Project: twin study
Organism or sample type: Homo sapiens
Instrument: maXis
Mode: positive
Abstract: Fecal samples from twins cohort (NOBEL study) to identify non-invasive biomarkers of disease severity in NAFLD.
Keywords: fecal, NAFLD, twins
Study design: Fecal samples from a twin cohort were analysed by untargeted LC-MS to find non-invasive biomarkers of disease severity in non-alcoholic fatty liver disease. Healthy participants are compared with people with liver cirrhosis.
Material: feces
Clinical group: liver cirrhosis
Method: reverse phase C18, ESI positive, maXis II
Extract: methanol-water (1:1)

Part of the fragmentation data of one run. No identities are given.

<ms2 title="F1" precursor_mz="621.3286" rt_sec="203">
<mz>148.073 166.085 180.105 198.115 211.118 255.144 273.161 299.139 301.153 302.144 302.166 333.185 346.197 347.193 348.204 406.214 421.235 464.220 465.225 466.229 588.295 589.303 590.306 591.308 618.393 619.307 619.358</mz>
<intensity>0.04 0.04 0.04 0.03 0.04 0.03 0.04 0.09 0.12 0.05 0.04 0.15 0.10 0.06 0.07 0.06 0.04 0.15 0.10 0.05 0.04 1.00 0.34 0.08 0.04 0.05 0.08</intensity>
</ms2>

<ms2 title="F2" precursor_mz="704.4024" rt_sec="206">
<mz>84.082 117.055 118.068 123.050 129.102 146.062 147.064 155.079 165.067 180.102 192.051 198.049 201.134 204.077 214.100 222.188 226.095 228.095 229.125 273.203 291.156 310.164 319.164 368.129 375.227 379.196 392.207 438.197 455.237 469.239 483.222 533.191 683.357 695.836 702.388 704.400</mz>
<intensity>0.11 0.07 0.14 0.08 0.13 0.12 0.10 0.09 0.07 0.08 0.07 0.08 0.08 0.07 0.07 0.08 0.07 0.08 0.07 0.07 0.07 0.07 0.07 0.11 0.07 0.09 0.07 0.07 0.08 0.09 0.07 0.08 0.08 0.08 0.12 1.00</intensity>
</ms2>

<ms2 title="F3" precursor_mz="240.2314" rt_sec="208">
<mz>81.072 98.974 116.991 123.073 134.987 147.123 153.007 160.991 167.062 185.175 209.062 221.088 240.233</mz>
<intensity>0.11 0.06 0.16 0.06 0.07 0.04 0.07 0.07 0.05 0.05 0.04 0.03 1.00</intensity>
</ms2>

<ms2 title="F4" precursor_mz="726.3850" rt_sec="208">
<mz>85.063 138.069 148.081 180.104 190.085 211.123 212.124 225.088 249.102 260.090 270.140 281.160 285.161 291.112 299.153 315.131 323.697 342.162 343.167 344.169 344.296 380.243 383.167 402.177 416.197 417.196 436.229 467.262 476.219 539.262 541.274 599.290 602.258 602.321 707.318 726.388</mz>
<intensity>0.14 0.14 0.16 0.24 0.14 0.16 0.16 0.16 0.25 0.14 0.16 0.14 0.14 0.18 0.20 0.23 0.16 0.18 0.46 0.38 0.15 0.15 0.16 0.21 0.27 0.20 0.14 0.22 0.18 0.17 0.31 0.23 0.16 0.18 0.17 1.00</intensity>
</ms2>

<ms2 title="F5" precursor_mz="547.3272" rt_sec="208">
<mz>134.095 197.103 210.116 211.124 227.156 239.108 241.131 243.149 255.149 256.152 260.122 271.144 303.139 304.142 317.158 318.164 319.165 332.180 333.188 334.188 335.197 346.191 347.204 348.210 348.232 349.208 360.206 362.221 363.222 403.218 420.227 421.236 422.243 423.247 545.313 547.329</mz>
<intensity>0.09 0.11 0.04 0.07 0.04 0.04 0.10 0.05 0.55 0.18 0.05 0.04 0.05 0.07 0.04 0.10 0.05 0.05 0.06 0.12 0.05 0.05 0.07 0.09 0.05 0.04 0.09 0.12 0.09 0.04 0.08 0.07 0.77 0.17 0.14 1.00</intensity>
</ms2>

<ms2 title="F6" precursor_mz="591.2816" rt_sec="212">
<mz>91.054 117.057 118.066 120.078 123.042 146.060 165.054 165.070 167.088 180.102 180.137 203.082 204.087 208.136 219.067 219.089 221.092 223.078 236.105 248.103 265.085 282.105 301.151 303.175 305.184 327.126 327.210 339.131 340.138 353.191 384.150 410.207 466.242 518.737 573.261 591.288</mz>
<intensity>0.17 0.09 0.19 0.20 0.10 0.86 0.11 0.16 0.16 0.70 0.08 1.00 0.08 0.38 0.09 0.10 0.11 0.18 0.40 0.10 0.28 0.09 0.15 0.21 0.11 0.15 0.11 0.32 0.12 0.11 0.12 0.13 0.10 0.10 0.09 0.25</intensity>
</ms2>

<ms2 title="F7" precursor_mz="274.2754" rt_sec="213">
<mz>79.052 91.051 94.027 104.019 106.086 133.060 147.115 152.021 159.074 159.095 185.109 194.012 208.125 214.069 215.087 219.034 239.178 246.040 246.167 265.151 274.273</mz>
<intensity>0.09 0.11 0.09 0.10 0.06 0.07 0.11 0.09 0.06 0.09 0.05 0.06 0.07 0.08 0.09 0.06 0.07 0.09 0.06 0.07 1.00</intensity>
</ms2>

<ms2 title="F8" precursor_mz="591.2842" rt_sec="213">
<mz>118.062 120.084 122.098 124.068 126.087 136.076 146.061 167.087 172.044 178.079 179.093 180.102 181.103 183.057 191.082 193.103 196.083 197.094 203.079 208.133 213.148 226.145 265.086 268.252 273.161 282.108 293.126 303.171 304.164 305.190 327.130 331.162 345.184 384.159 470.262 589.381</mz>
<intensity>0.10 0.06 0.04 0.05 0.04 0.08 0.10 0.06 0.05 0.04 0.06 1.00 0.08 0.04 0.06 0.04 0.04 0.04 0.16 0.11 0.05 0.06 0.06 0.04 0.05 0.05 0.07 0.34 0.05 0.13 0.04 0.07 0.18 0.06 0.04 0.05</intensity>
</ms2>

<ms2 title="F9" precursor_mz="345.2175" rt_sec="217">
<mz>117.055 118.062 128.069 144.081 146.059 147.056 159.068 161.067 162.054 170.061 172.041 172.076 173.069 180.101 182.054 182.110 183.076 184.076 185.072 187.088 189.095 199.086 200.089 201.066 201.098 206.067 216.067 217.074 219.077 240.227 282.183 284.202 285.197 286.198 328.189 345.217</mz>
<intensity>0.08 0.05 0.04 0.08 0.15 0.10 0.06 0.07 0.07 0.05 0.07 0.06 0.14 0.05 0.05 0.05 0.07 0.28 0.12 0.08 0.04 0.12 0.04 0.05 0.07 0.08 0.05 0.04 0.14 0.04 0.05 0.20 0.62 0.10 0.05 1.00</intensity>
</ms2>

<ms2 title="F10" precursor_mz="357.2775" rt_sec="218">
<mz>77.036 79.053 84.082 97.065 106.092 107.087 109.102 119.086 121.100 131.082 133.102 135.117 149.140 151.119 159.116 161.135 163.160 175.144 181.125 190.136 193.116 195.124 196.152 209.195 215.179 221.158 243.212 245.148 247.164 247.184 267.156 319.239 337.252 355.166 355.255 357.277</mz>
<intensity>0.13 0.14 0.15 0.25 0.14 0.30 0.25 0.15 0.27 0.12 0.37 0.21 0.17 0.26 0.33 0.16 0.14 0.17 0.17 0.18 0.12 0.20 0.13 0.18 0.16 0.12 0.20 0.14 0.18 0.13 0.13 0.17 0.23 0.14 0.33 1.00</intensity>
</ms2>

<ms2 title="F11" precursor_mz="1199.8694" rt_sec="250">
<mz>415.281 416.285 417.286 433.292 434.297 807.574 808.577 809.576</mz>
<intensity>1.00 0.23 0.05 0.16 0.04 0.27 0.13 0.04</intensity>
</ms2>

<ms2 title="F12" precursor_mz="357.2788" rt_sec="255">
<mz>79.049 83.088 91.054 95.085 107.098 109.100 119.092 121.098 131.107 145.098 149.132 149.157 159.116 173.125 183.078 186.148 188.151 193.155 201.159 202.130 205.066 205.158 213.171 215.172 221.147 243.188 247.172 249.187 261.179 292.129 301.213 312.282 321.266 324.706 355.245 357.279</mz>
<intensity>0.12 0.21 0.17 0.42 0.13 0.41 0.15 0.14 0.17 0.12 0.14 0.13 0.21 0.18 0.13 0.17 0.16 0.12 0.22 0.13 0.12 0.13 0.13 0.40 0.16 0.13 0.13 0.23 0.18 0.12 0.15 0.14 0.14 0.12 0.13 1.00</intensity>
</ms2>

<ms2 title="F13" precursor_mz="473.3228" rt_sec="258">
<mz>79.054 91.055 95.082 110.106 136.115 149.094 153.087 159.117 162.054 162.096 163.160 166.099 177.009 187.108 189.169 208.137 215.177 221.157 237.085 237.141 239.193 259.085 287.133 306.311 308.163 322.163 337.202 355.301 399.317 410.287 440.364 470.301 471.276 471.312 471.359 473.322</mz>
<intensity>0.06 0.07 0.07 0.08 0.06 0.11 0.06 0.08 0.07 0.06 0.07 0.07 0.09 0.06 0.08 0.06 0.07 0.10 0.06 0.09 0.06 0.06 0.06 0.10 0.08 0.07 0.07 0.08 0.09 0.06 0.06 0.07 0.13 0.32 0.06 1.00</intensity>
</ms2>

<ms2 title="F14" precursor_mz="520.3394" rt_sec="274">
<mz>86.096 104.108 107.055 125.002 127.000 131.082 158.078 184.073 193.122 203.046 207.113 211.111 213.129 217.158 228.998 239.180 240.888 247.085 255.127 255.208 269.062 283.177 313.147 329.213 348.186 369.147 387.292 457.344 463.774 478.362 494.236 517.307 517.394 518.323 518.368 520.342</mz>
<intensity>0.21 0.20 0.10 0.31 0.08 0.14 0.12 1.00 0.09 0.09 0.08 0.08 0.09 0.16 0.08 0.08 0.08 0.09 0.11 0.10 0.09 0.09 0.10 0.08 0.10 0.09 0.09 0.10 0.10 0.08 0.09 0.15 0.08 0.09 0.16 0.56</intensity>
</ms2>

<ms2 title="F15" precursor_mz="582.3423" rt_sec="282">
<mz>123.122 133.103 134.054 144.043 147.115 162.055 163.058 163.150 169.100 190.047 208.059 209.060 266.160 295.174 357.279 358.287 439.203 441.200 567.119</mz>
<intensity>0.03 0.04 0.03 0.08 0.04 1.00 0.14 0.05 0.05 0.20 0.92 0.07 0.03 0.04 0.14 0.04 0.03 0.05 0.03</intensity>
</ms2>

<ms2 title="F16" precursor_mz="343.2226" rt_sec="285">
<mz>83.086 97.009 97.990 121.095 135.115 139.051 163.149 166.073 203.177 209.194 225.168 229.201 263.201 277.141 279.119 285.160 305.279 331.234 340.338 341.205 343.226</mz>
<intensity>0.08 0.11 0.07 0.06 0.07 0.06 0.08 0.12 0.08 0.08 0.08 0.08 0.07 0.07 0.10 0.08 0.05 0.04 0.04 0.08 1.00</intensity>
</ms2>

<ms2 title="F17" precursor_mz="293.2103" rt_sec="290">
<mz>87.033 121.093 131.083 137.090 149.023 173.125 175.152 193.029 195.108 205.081 221.145 225.099 264.857 268.115 277.233 293.209</mz>
<intensity>0.09 0.11 0.13 0.05 0.06 0.15 0.09 0.10 0.14 0.11 0.09 0.08 0.18 0.15 0.17 1.00</intensity>
</ms2>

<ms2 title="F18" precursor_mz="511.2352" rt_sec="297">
<mz>125.061 235.055 247.240 287.142 306.305 339.286 340.298 341.316 347.124 349.144 361.138 363.159 364.172 375.161 377.177 378.181 379.190 380.194 385.258 391.199 392.198 393.211 394.189 394.220 407.231 437.337 437.756 451.210 452.214 453.219 457.334 473.365 482.518 508.390 509.376 511.234</mz>
<intensity>0.02 0.01 0.01 0.02 0.01 0.09 0.01 0.01 0.02 0.03 0.01 0.05 0.02 0.02 0.05 0.06 0.06 0.02 0.01 0.01 0.04 0.08 0.02 0.03 0.01 0.02 0.01 0.01 0.11 0.04 0.02 0.01 0.01 0.01 0.01 1.00</intensity>
</ms2>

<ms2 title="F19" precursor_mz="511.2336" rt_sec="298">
<mz>88.023 97.096 98.977 105.063 109.061 155.112 181.102 190.981 192.894 195.140 219.103 247.111 250.195 262.088 301.283 339.287 340.294 361.152 363.151 364.167 374.143 377.175 378.180 379.197 380.184 381.454 391.186 392.204 393.210 407.224 438.199 451.207 452.213 453.222 454.216 511.233</mz>
<intensity>0.06 0.05 0.06 0.05 0.07 0.06 0.05 0.05 0.07 0.07 0.05 0.07 0.06 0.05 0.05 0.32 0.07 0.11 0.10 0.10 0.05 0.27 0.35 0.21 0.05 0.05 0.06 0.08 0.45 0.13 0.10 0.07 0.35 0.10 0.11 1.00</intensity>
</ms2>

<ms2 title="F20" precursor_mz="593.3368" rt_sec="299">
<mz>126.089 161.088 168.123 174.097 180.100 181.105 182.088 185.105 197.109 198.061 209.112 213.104 214.118 214.144 227.123 228.112 241.135 260.123 273.160 301.154 302.160 303.165 305.193 306.190 463.264 466.219</mz>
<intensity>0.06 0.04 0.03 0.03 0.30 0.08 0.05 0.06 0.05 0.03 0.03 0.05 0.03 0.04 0.04 0.05 0.10 0.03 0.07 1.00 0.21 0.06 0.07 0.03 0.04 0.03</intensity>
</ms2>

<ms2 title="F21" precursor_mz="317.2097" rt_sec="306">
<mz>95.087 116.987 121.063 135.079 135.110 137.129 144.091 149.060 151.135 167.088 171.117 173.987 174.946 176.114 177.087 199.061 200.027 213.115 217.194 222.165 223.047 233.224 260.122 260.238 263.160 263.235 279.079 285.171 287.185 296.126 297.232 299.181 315.048 315.088 315.194 317.209</mz>
<intensity>0.02 0.02 0.02 0.02 0.02 0.04 0.02 0.03 0.02 0.02 0.02 0.02 0.02 0.03 0.02 0.02 0.02 0.03 0.03 0.04 0.02 0.02 0.02 0.03 0.03 0.02 0.02 0.03 0.03 0.02 0.02 0.03 0.02 0.02 0.02 1.00</intensity>
</ms2>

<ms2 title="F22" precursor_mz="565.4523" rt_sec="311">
<mz>81.071 83.084 93.069 95.084 107.086 109.102 121.102 123.115 129.076 135.112 147.114 149.133 151.113 163.146 167.103 169.124 175.147 177.164 181.122 191.141 191.176 205.150 209.152 217.195 229.194 231.212 245.218 249.187 263.200 277.213 303.230 323.269 341.281 342.283 359.294 360.298</mz>
<intensity>0.07 0.04 0.04 0.05 0.05 0.09 0.09 0.06 0.04 0.05 0.04 0.14 0.06 0.18 0.05 0.08 0.09 0.08 0.04 0.07 0.05 0.05 0.11 0.04 0.04 0.05 0.04 0.12 0.13 0.06 0.04 0.05 0.16 0.06 1.00 0.23</intensity>
</ms2>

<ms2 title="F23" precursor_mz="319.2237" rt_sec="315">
<mz>81.072 109.103 117.072 118.914 135.117 136.095 179.081 203.187 204.186 223.141 254.130 263.046 277.917 297.179 300.177 317.118 317.283 319.226</mz>
<intensity>0.14 0.07 0.07 0.07 0.06 0.08 0.07 0.07 0.04 0.07 0.10 0.13 0.09 0.07 0.10 0.08 0.06 1.00</intensity>
</ms2>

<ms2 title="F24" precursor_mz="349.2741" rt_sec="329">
<mz>81.070 81.962 109.074 123.065 123.082 135.088 137.098 142.075 145.059 164.104 175.005 179.145 194.163 207.178 219.070 226.037 250.170 261.107 269.226 275.191 282.101 293.214 349.276</mz>
<intensity>0.10 0.08 0.10 0.09 0.15 0.09 0.26 0.10 0.05 0.08 0.11 0.85 0.10 0.06 0.11 0.09 0.08 0.07 0.06 0.11 0.08 0.08 1.00</intensity>
</ms2>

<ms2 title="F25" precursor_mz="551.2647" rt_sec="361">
<mz>293.124 309.136 334.114 342.164 364.170 365.178 376.175 377.142 377.178 378.183 379.187 391.180 392.200 393.165 393.207 394.210 395.213 405.169 406.182 407.174 407.225 408.226 410.211 421.200 435.216 436.219 449.247 451.250 462.198 463.214 494.259 509.253 509.303 510.257 523.273 551.265</mz>
<intensity>0.05 0.04 0.06 0.04 0.05 0.05 0.05 0.05 0.08 0.08 0.07 0.05 0.06 0.06 0.13 0.07 0.05 0.05 0.05 0.05 0.15 0.05 0.05 0.12 0.23 0.09 0.06 0.06 0.04 0.10 0.04 0.21 0.04 0.07 0.11 1.00</intensity>
</ms2>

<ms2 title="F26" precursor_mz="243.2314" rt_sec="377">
<mz>83.091 84.080 85.099 89.062 103.073 109.099 111.078 154.134 167.145 173.151 221.952 223.202 226.206 243.232</mz>
<intensity>0.07 0.05 0.05 0.10 0.04 0.08 0.05 0.04 0.04 0.05 0.04 0.10 0.06 1.00</intensity>
</ms2>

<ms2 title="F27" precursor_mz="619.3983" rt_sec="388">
<mz>83.084 161.130 170.992 181.101 197.098 207.113 229.091 245.938 248.130 258.062 269.936 281.245 289.949 291.251 292.259 293.210 304.144 309.919 328.158 337.174 354.216 357.264 359.127 373.969 399.205 413.269 414.267 469.257 581.122 616.258 616.458 617.340 617.391 617.441 617.476 619.401</mz>
<intensity>0.07 0.06 0.06 0.09 0.05 0.06 0.05 0.07 0.06 0.07 0.06 0.06 0.05 0.06 0.05 0.05 0.05 0.09 0.07 0.10 0.06 0.10 0.06 0.05 0.07 0.34 0.12 0.06 0.06 0.06 0.22 0.22 0.09 0.09 0.15 1.00</intensity>
</ms2>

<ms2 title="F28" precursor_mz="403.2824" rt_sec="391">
<mz>123.040 155.017 157.021 171.135 172.141 195.090 197.093 197.137 203.102 299.236 329.147 337.203 344.127 347.338 355.184 361.711 385.069 397.881 403.283</mz>
<intensity>0.06 0.04 0.04 0.84 0.10 0.06 0.05 0.04 0.05 0.07 0.05 0.04 0.03 0.12 0.06 0.05 0.04 0.05 1.00</intensity>
</ms2>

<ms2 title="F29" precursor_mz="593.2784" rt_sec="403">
<mz>93.069 272.125 289.219 348.140 373.145 388.158 389.166 401.179 403.200 404.197 417.171 418.217 419.228 431.195 432.192 433.207 444.183 445.205 446.236 447.238 459.218 460.226 461.242 473.243 491.218 505.221 533.262 535.261 537.396 555.435 556.450 563.216 565.289 573.448 591.456 593.274</mz>
<intensity>0.04 0.03 0.05 0.03 0.06 0.03 0.03 0.03 0.04 0.03 0.03 0.04 0.03 0.10 0.06 0.03 0.03 0.08 0.03 0.06 0.04 0.08 0.08 0.03 0.03 0.03 0.10 0.03 0.03 0.03 0.06 0.03 0.04 0.06 0.21 1.00</intensity>
</ms2>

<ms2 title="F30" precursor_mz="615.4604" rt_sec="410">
<mz>94.039 96.089 97.103 99.082 111.047 149.134 151.141 168.035 177.127 180.115 195.095 235.131 243.210 247.132 271.153 279.119 288.009 305.183 319.229 334.246 336.182 360.186 380.123 420.070 467.345 467.371 490.454 493.070 580.470 599.471 601.408 605.324 612.427 613.344 613.445 615.463</mz>
<intensity>0.04 0.04 0.04 0.03 0.06 0.04 0.05 0.05 0.06 0.04 0.04 0.10 0.03 0.04 0.05 0.04 0.04 0.03 0.08 0.04 0.04 0.04 0.05 0.03 0.06 0.04 0.04 0.03 0.03 0.04 0.04 0.05 0.15 0.05 0.39 1.00</intensity>
</ms2>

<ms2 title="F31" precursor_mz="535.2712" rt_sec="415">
<mz>169.089 246.104 362.166 373.153 374.144 375.155 376.162 387.163 389.186 390.174 397.384 402.182 403.195 404.195 405.208 406.219 417.215 418.205 419.226 420.228 421.244 433.198 433.238 434.238 435.212 435.255 436.257 437.258 447.221 448.221 449.238 462.326 507.283 508.284 533.256 535.273</mz>
<intensity>0.02 0.02 0.02 0.02 0.02 0.02 0.02 0.02 0.02 0.03 0.02 0.02 0.06 0.03 0.05 0.03 0.03 0.02 0.08 0.02 0.02 0.02 0.04 0.05 0.03 0.06 0.02 0.02 0.05 0.03 0.03 0.02 0.05 0.03 0.03 1.00</intensity>
</ms2>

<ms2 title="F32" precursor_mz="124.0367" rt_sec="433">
<mz>90.947 124.036</mz>
<intensity>0.15 1.00</intensity>
</ms2>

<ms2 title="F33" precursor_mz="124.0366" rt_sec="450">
<mz>82.059 124.038</mz>
<intensity>0.14 1.00</intensity>
</ms2>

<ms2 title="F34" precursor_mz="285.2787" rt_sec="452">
<mz>82.073 83.050 83.089 85.105 89.059 95.076 97.054 107.087 115.074 121.073 137.132 144.099 150.138 155.109 163.141 164.154 165.083 173.050 177.157 181.156 184.003 187.170 209.060 215.209 227.123 247.242 265.249 285.279</mz>
<intensity>0.08 0.06 0.08 0.14 0.05 0.10 0.07 0.09 0.06 0.08 0.08 0.06 0.07 0.08 0.08 0.09 0.06 0.06 0.04 0.08 0.08 0.09 0.08 0.06 0.11 0.14 0.12 1.00</intensity>
</ms2>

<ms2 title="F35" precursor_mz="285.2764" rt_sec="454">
<mz>83.018 85.100 97.065 97.101 108.089 131.106 163.143 167.142 174.958 179.070 183.169 205.016 205.186 206.197 209.085 215.205 221.186 223.021 230.165 234.896 260.955 265.255 266.254 282.283 283.122 283.148 285.276</mz>
<intensity>0.06 0.09 0.06 0.05 0.05 0.05 0.04 0.05 0.03 0.04 0.04 0.03 0.07 0.03 0.04 0.05 0.04 0.04 0.04 0.04 0.05 0.04 0.06 0.05 0.06 0.10 1.00</intensity>
</ms2>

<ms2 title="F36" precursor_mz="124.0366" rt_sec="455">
<mz>107.060 124.038</mz>
<intensity>0.24 1.00</intensity>
</ms2>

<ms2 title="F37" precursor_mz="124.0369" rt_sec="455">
<mz>79.057 81.072 83.058 88.005 124.038</mz>
<intensity>0.18 0.22 0.13 0.25 1.00</intensity>
</ms2>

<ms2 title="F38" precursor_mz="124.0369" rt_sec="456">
<mz>83.063 112.041 124.037</mz>
<intensity>0.31 0.73 1.00</intensity>
</ms2>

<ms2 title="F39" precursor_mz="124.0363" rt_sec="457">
<mz>83.062 107.060 113.961 124.040</mz>
<intensity>0.20 0.23 0.25 1.00</intensity>
</ms2>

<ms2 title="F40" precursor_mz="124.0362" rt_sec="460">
<mz>112.039 124.037</mz>
<intensity>0.16 1.00</intensity>
</ms2>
